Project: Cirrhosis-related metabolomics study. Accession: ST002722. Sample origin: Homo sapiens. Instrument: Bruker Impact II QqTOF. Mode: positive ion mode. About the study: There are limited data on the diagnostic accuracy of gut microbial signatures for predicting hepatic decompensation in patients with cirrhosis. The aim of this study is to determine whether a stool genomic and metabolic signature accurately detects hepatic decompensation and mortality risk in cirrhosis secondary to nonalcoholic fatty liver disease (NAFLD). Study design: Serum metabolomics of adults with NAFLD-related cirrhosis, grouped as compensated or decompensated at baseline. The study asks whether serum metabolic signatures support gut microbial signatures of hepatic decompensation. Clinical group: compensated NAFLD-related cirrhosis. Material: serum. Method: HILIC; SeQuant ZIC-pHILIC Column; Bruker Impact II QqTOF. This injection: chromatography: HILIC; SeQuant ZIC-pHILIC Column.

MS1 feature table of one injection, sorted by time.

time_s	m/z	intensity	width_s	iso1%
246	772.546	1.8e3	54	-
246	617.339	1.7e3	12	-
246	716.312	1.7e3	104	-
246	757.335	1.7e3	48	-
246	783.755	1.6e3	48	-
246	188.134	1.6e3	12	-
246	853.400	1.6e3	51	-
246	807.169	1.5e3	45	-
246	909.139	1.5e3	15	77
246	809.179	1.4e3	57	-
246	711.506	1.4e3	54	-
246	739.129	1.3e3	45	-
246	785.765	1.3e3	27	-
246	767.713	1.3e3	33	-
246	821.783	1.3e3	21	-
246	777.952	1.3e3	83	-
246	738.692	1.2e3	42	-
246	888.619	1.2e3	21	-
246	737.122	1.2e3	42	-
246	814.981	1.2e3	54	-
246	810.568	1.2e3	24	-
246	810.172	1.2e3	42	-
246	876.119	1.1e3	27	165
246	811.982	1.1e3	51	-
246	753.362	1.0e3	27	-
249	791.963	2.4e3	60	-
249	794.768	2.4e3	30	-
249	786.358	2.3e3	51	-
249	815.576	2.3e3	66	48
249	789.362	2.3e3	54	-
249	795.165	2.1e3	54	-
249	771.748	2.1e3	69	-
249	739.726	2.1e3	89	-
249	756.740	2.0e3	110	-
249	812.377	1.9e3	60	-
249	772.147	1.9e3	48	-
249	830.186	1.8e3	66	-
249	754.337	1.8e3	75	-
249	791.765	1.8e3	90	-
249	812.775	1.8e3	48	-
249	745.331	1.8e3	113	-
249	777.154	1.8e3	90	62
249	806.373	1.7e3	66	-
249	847.402	1.7e3	51	-
249	923.648	1.7e3	45	-
249	817.983	1.7e3	63	72
249	798.365	1.6e3	45	-
249	806.171	1.6e3	42	-
249	776.956	1.6e3	68	-
249	800.366	1.6e3	54	-
249	865.012	1.5e3	30	-
249	856.207	1.5e3	51	-
249	757.733	1.4e3	27	-
249	862.007	1.4e3	30	-
249	797.369	1.4e3	39	-
249	701.999	1.4e3	39	91
249	920.647	1.4e3	51	-
249	851.002	1.3e3	30	-
249	839.389	1.2e3	33	-
249	838.397	1.2e3	39	-
249	748.200	1.2e3	33	-
249	725.312	1.1e3	21	-
249	734.317	1.0e3	48	-
252	803.774	2.3e3	60	-
252	748.134	2.3e3	78	-
252	133.057	2.3e3	21	-
252	847.599	2.2e3	54	-
252	771.350	2.2e3	60	-
252	783.157	2.2e3	83	-
252	832.990	2.1e3	39	-
252	780.753	2.1e3	51	-
252	768.746	2.1e3	69	-
252	836.192	2.1e3	39	-
252	818.380	2.1e3	54	-
252	853.600	2.0e3	66	57
252	753.939	2.0e3	113	-
252	818.182	2.0e3	36	-
252	757.537	2.0e3	51	-
252	792.363	1.9e3	48	-
252	835.793	1.8e3	48	-
252	728.686	1.8e3	33	83
252	821.182	1.8e3	54	-
252	882.623	1.8e3	63	80
252	760.340	1.7e3	80	-
252	731.517	1.7e3	54	-
252	894.623	1.7e3	24	-
252	858.605	1.7e3	36	-
252	826.584	1.7e3	42	-
252	905.634	1.7e3	33	-
252	865.212	1.7e3	36	-
252	782.957	1.6e3	83	78
252	923.656	1.6e3	45	-
252	862.410	1.6e3	42	-
252	709.173	1.6e3	57	-
252	873.614	1.6e3	54	-
252	841.996	1.6e3	42	-
252	856.604	1.5e3	54	-
252	862.210	1.4e3	51	-
252	844.402	1.4e3	36	-
252	815.978	1.4e3	48	-
252	876.823	1.4e3	21	-
252	687.661	1.4e3	18	-
252	934.657	1.3e3	33	-
252	740.862	1.3e3	33	-
252	864.814	1.3e3	27	-
252	731.351	1.3e3	30	-
252	711.673	1.3e3	39	-
252	825.582	1.2e3	89	-
252	823.785	1.2e3	24	-
252	865.409	1.2e3	27	-
252	945.415	1.2e3	18	-
252	882.427	1.2e3	21	-
252	871.610	1.2e3	30	-
252	879.426	1.1e3	27	-
252	850.206	1.1e3	27	-
252	829.085	1.1e3	63	-
255	765.945	2.3e3	57	-
255	788.962	2.2e3	69	-
255	786.159	2.1e3	72	-
255	721.516	2.1e3	104	-
255	756.537	2.1e3	83	-
255	806.972	2.0e3	54	-
255	821.380	2.0e3	48	-
255	756.940	2.0e3	116	-
255	827.384	2.0e3	51	-
255	836.392	2.0e3	54	-
255	838.793	1.9e3	39	-
255	829.790	1.9e3	36	-
255	745.727	1.9e3	45	-
255	844.595	1.9e3	48	-
255	763.141	1.9e3	57	-
255	798.565	1.9e3	48	-
255	797.768	1.9e3	60	-
255	850.402	1.9e3	54	-
255	794.565	1.9e3	77	-
255	809.974	1.8e3	51	-
255	908.641	1.8e3	48	62
255	827.584	1.8e3	42	-
255	826.987	1.8e3	57	-
255	833.191	1.7e3	15	-
255	763.342	1.7e3	63	-
255	727.917	1.7e3	69	-
255	768.349	1.7e3	39	79
255	822.571	1.7e3	15	-
255	806.774	1.7e3	72	-
255	728.517	1.7e3	57	89
255	853.206	1.7e3	63	-
255	804.171	1.7e3	75	-
255	788.766	1.6e3	86	-
255	844.797	1.6e3	42	-
255	850.800	1.6e3	30	-
255	725.514	1.6e3	77	-
255	753.032	1.5e3	42	86
255	894.133	1.5e3	42	-
255	826.786	1.5e3	63	-
255	856.405	1.5e3	45	-
255	714.176	1.4e3	39	84
255	868.012	1.4e3	33	-
255	838.993	1.4e3	57	-
255	930.659	1.4e3	21	-
255	766.339	1.4e3	57	-
255	451.332	1.4e3	15	-
255	740.123	1.4e3	39	-
255	870.817	1.4e3	18	-
255	842.195	1.3e3	30	-
255	775.146	1.3e3	45	-
255	952.675	1.3e3	24	-
255	867.814	1.2e3	45	-
255	868.210	1.2e3	33	-
255	868.409	1.2e3	21	-
255	770.382	1.2e3	27	-
255	880.021	1.2e3	18	-
255	888.626	1.1e3	41	-
255	888.825	1.1e3	33	-
255	853.006	1.1e3	24	-
255	897.431	1.1e3	15	-
255	885.624	1.1e3	33	-
255	859.806	1.1e3	21	-
255	867.614	1.1e3	27	-
255	945.664	1.0e3	24	-
258	716.509	2.3e3	125	-
258	789.162	2.3e3	63	-
258	835.992	2.2e3	42	-
258	797.565	2.2e3	78	-
258	795.364	2.1e3	48	-
258	829.989	2.0e3	45	-
258	824.384	2.0e3	51	-
258	809.377	2.0e3	51	-
258	827.187	1.9e3	57	-
258	838.594	1.9e3	36	-
258	733.725	1.9e3	116	-
258	818.779	1.9e3	42	-
258	841.594	1.9e3	57	-
258	815.778	1.9e3	66	-
258	824.186	1.9e3	45	-
258	809.775	1.9e3	48	-
258	766.144	1.8e3	39	-
258	743.530	1.8e3	24	-
258	820.985	1.8e3	54	-
258	829.587	1.8e3	110	-
